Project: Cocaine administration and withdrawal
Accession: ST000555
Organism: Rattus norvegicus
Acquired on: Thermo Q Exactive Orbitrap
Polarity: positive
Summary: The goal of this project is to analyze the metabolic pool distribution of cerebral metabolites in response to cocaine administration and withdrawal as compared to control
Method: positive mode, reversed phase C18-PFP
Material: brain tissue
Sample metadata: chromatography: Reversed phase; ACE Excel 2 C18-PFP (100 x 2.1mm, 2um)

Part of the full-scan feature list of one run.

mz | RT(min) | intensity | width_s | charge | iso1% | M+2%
623.2 | 2.04 | 3.7e4 | 3 | - | - | -
373.1 | 2.04 | 3.1e4 | 5 | - | - | -
519.3 | 2.04 | 2.5e4 | 2 | - | - | -
398.8 | 2.04 | 2.5e4 | 2 | - | - | -
374.1 | 2.05 | 1.0e5 | 3 | - | - | -
257.1 | 2.05 | 8.4e4 | 2 | 1 | 28 | -
380.2 | 2.05 | 4.8e4 | 2 | - | - | -
178.2 | 2.05 | 3.9e4 | 2 | - | - | -
467.8 | 2.05 | 3.7e4 | 1 | - | - | -
731.9 | 2.05 | 2.8e4 | 2 | 1 | 35 | -
698.7 | 2.06 | 5.7e4 | 3 | - | - | -
203.1 | 2.06 | 4.3e4 | 2 | - | - | -
432.1 | 2.06 | 3.2e4 | 2 | 1 | 29 | -
427.9 | 2.07 | 7.6e4 | 2 | - | - | -
201.0 | 2.07 | 7.0e4 | 2 | - | - | -
232.1 | 2.07 | 5.9e4 | 2 | - | - | -
233.2 | 2.07 | 4.2e4 | 3 | - | - | -
264.0 | 2.07 | 3.4e4 | 2 | - | - | -
351.3 | 2.07 | 2.9e4 | 4 | - | - | -
578.1 | 2.07 | 2.9e4 | 3 | 1 | 23 | -
447.8 | 2.08 | 3.0e4 | 3 | - | - | -
352.2 | 2.08 | 2.4e4 | 2 | - | - | -
419.1 | 2.09 | 1.0e5 | 2 | 1 | 15 | 10
293.4 | 2.09 | 5.4e4 | 2 | - | - | -
228.2 | 2.09 | 4.4e4 | 8 | - | - | -
746.6 | 2.09 | 3.2e4 | 2 | - | - | -
290.5 | 2.09 | 2.7e4 | 3 | - | - | -
551.0 | 2.09 | 4.4e4 | 2 | 1 | 41 | -
429.1 | 2.09 | 2.9e4 | 3 | - | - | -
152.2 | 2.11 | 4.9e4 | 19 | - | - | -
237.2 | 2.12 | 7.4e4 | 2 | - | - | -
475.2 | 2.12 | 3.3e4 | 2 | - | - | -
506.2 | 2.12 | 2.3e4 | 3 | - | - | -
469.4 | 2.12 | 4.0e4 | 3 | 1 | 32 | -
625.4 | 2.12 | 2.9e4 | 2 | - | - | -
542.0 | 2.12 | 2.7e4 | 2 | - | - | -
469.1 | 2.13 | 2.5e4 | 3 | - | - | -
240.1 | 2.14 | 5.4e4 | 2 | - | - | -
367.3 | 2.14 | 5.0e4 | 2 | - | - | -
255.0 | 2.14 | 3.6e4 | 2 | - | - | -
